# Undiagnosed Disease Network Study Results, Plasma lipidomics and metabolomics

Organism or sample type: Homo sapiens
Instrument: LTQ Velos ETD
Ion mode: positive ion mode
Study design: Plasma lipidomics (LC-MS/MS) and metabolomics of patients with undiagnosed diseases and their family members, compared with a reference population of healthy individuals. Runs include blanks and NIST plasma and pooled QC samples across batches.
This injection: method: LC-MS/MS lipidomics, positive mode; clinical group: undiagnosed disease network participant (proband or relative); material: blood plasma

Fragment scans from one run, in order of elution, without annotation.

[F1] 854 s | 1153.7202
m/z 264.2596 intensiteit 199
m/z 1061.7758 intensiteit 193
m/z 1063.7859 intensiteit 325
m/z 1068.7966 intensiteit 999
m/z 1071.4989 intensiteit 433
m/z 1079.4679 intensiteit 191
m/z 1093.9355 intensiteit 401
m/z 1111.7394 intensiteit 896
m/z 1135.9326 intensiteit 370
m/z 1137.1400 intensiteit 268

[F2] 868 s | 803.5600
m/z 203.1237 intensiteit 62
m/z 204.1029 intensiteit 48
m/z 219.1541 intensiteit 999
m/z 220.1531 intensiteit 803
m/z 221.1483 intensiteit 161
m/z 729.6490 intensiteit 33
m/z 730.4525 intensiteit 78
m/z 784.8033 intensiteit 29
m/z 785.7433 intensiteit 147
m/z 786.5574 intensiteit 443

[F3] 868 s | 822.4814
m/z 386.2402 intensiteit 48
m/z 548.2776 intensiteit 75
m/z 604.3175 intensiteit 476
m/z 762.5073 intensiteit 35
m/z 763.5986 intensiteit 67
m/z 766.4709 intensiteit 999
m/z 767.0795 intensiteit 27

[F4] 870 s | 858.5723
m/z 422.0367 intensiteit 231
m/z 504.2497 intensiteit 333
m/z 640.2335 intensiteit 962
m/z 673.6678 intensiteit 269
m/z 771.6385 intensiteit 402
m/z 773.3823 intensiteit 999
m/z 776.2298 intensiteit 390
m/z 798.4676 intensiteit 328
m/z 822.3708 intensiteit 273
m/z 840.7010 intensiteit 242

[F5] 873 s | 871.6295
m/z 219.1794 intensiteit 446
m/z 529.4655 intensiteit 542
m/z 547.5207 intensiteit 449
m/z 786.3039 intensiteit 999
m/z 787.0326 intensiteit 778
m/z 789.1485 intensiteit 639
m/z 790.0911 intensiteit 782
m/z 811.6495 intensiteit 704
m/z 813.5409 intensiteit 441
m/z 853.8448 intensiteit 320

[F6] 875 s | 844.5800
m/z 264.2379 intensiteit 999
m/z 502.5872 intensiteit 989
m/z 520.5961 intensiteit 811
m/z 759.1693 intensiteit 463
m/z 759.9306 intensiteit 459
m/z 762.2501 intensiteit 470
m/z 763.2558 intensiteit 610
m/z 784.4616 intensiteit 497
m/z 785.4429 intensiteit 672
m/z 826.6638 intensiteit 517

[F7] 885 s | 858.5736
m/z 755.3439 intensiteit 247
m/z 771.5181 intensiteit 268
m/z 773.3423 intensiteit 510
m/z 776.6307 intensiteit 253
m/z 777.3921 intensiteit 450
m/z 798.5246 intensiteit 539
m/z 799.6393 intensiteit 280
m/z 800.6358 intensiteit 999
m/z 840.1549 intensiteit 283
m/z 840.8774 intensiteit 360

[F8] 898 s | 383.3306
m/z 107.0153 intensiteit 82
m/z 163.1537 intensiteit 80
m/z 175.1568 intensiteit 103
m/z 247.2585 intensiteit 192
m/z 253.0833 intensiteit 100
m/z 301.0590 intensiteit 141
m/z 323.2097 intensiteit 91
m/z 325.1550 intensiteit 96
m/z 365.3782 intensiteit 999
m/z 366.3910 intensiteit 146

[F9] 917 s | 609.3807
m/z 283.1288 intensiteit 740
m/z 475.2967 intensiteit 155
m/z 524.2422 intensiteit 202
m/z 525.0924 intensiteit 146
m/z 527.0446 intensiteit 180
m/z 549.1118 intensiteit 325
m/z 551.2593 intensiteit 449
m/z 590.5584 intensiteit 446
m/z 591.6025 intensiteit 999
m/z 592.4545 intensiteit 428

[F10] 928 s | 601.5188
m/z 149.0929 intensiteit 175
m/z 163.1170 intensiteit 170
m/z 245.2337 intensiteit 172
m/z 247.1863 intensiteit 210
m/z 263.1714 intensiteit 752
m/z 265.1841 intensiteit 999
m/z 319.2144 intensiteit 994
m/z 321.2465 intensiteit 324
m/z 527.4357 intensiteit 382
m/z 545.5080 intensiteit 170

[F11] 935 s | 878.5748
m/z 286.9061 intensiteit 425
m/z 618.5175 intensiteit 171
m/z 791.5100 intensiteit 999
m/z 792.5863 intensiteit 197
m/z 793.6211 intensiteit 353
m/z 797.3734 intensiteit 205
m/z 818.6948 intensiteit 253
m/z 820.6227 intensiteit 271
m/z 860.8925 intensiteit 361
m/z 861.7063 intensiteit 244

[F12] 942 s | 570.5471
m/z 121.0817 intensiteit 52
m/z 123.0044 intensiteit 56
m/z 135.0690 intensiteit 91
m/z 149.0876 intensiteit 49
m/z 225.2087 intensiteit 451
m/z 254.3027 intensiteit 196
m/z 271.3354 intensiteit 79
m/z 272.3087 intensiteit 999
m/z 328.3268 intensiteit 152
m/z 496.5537 intensiteit 126
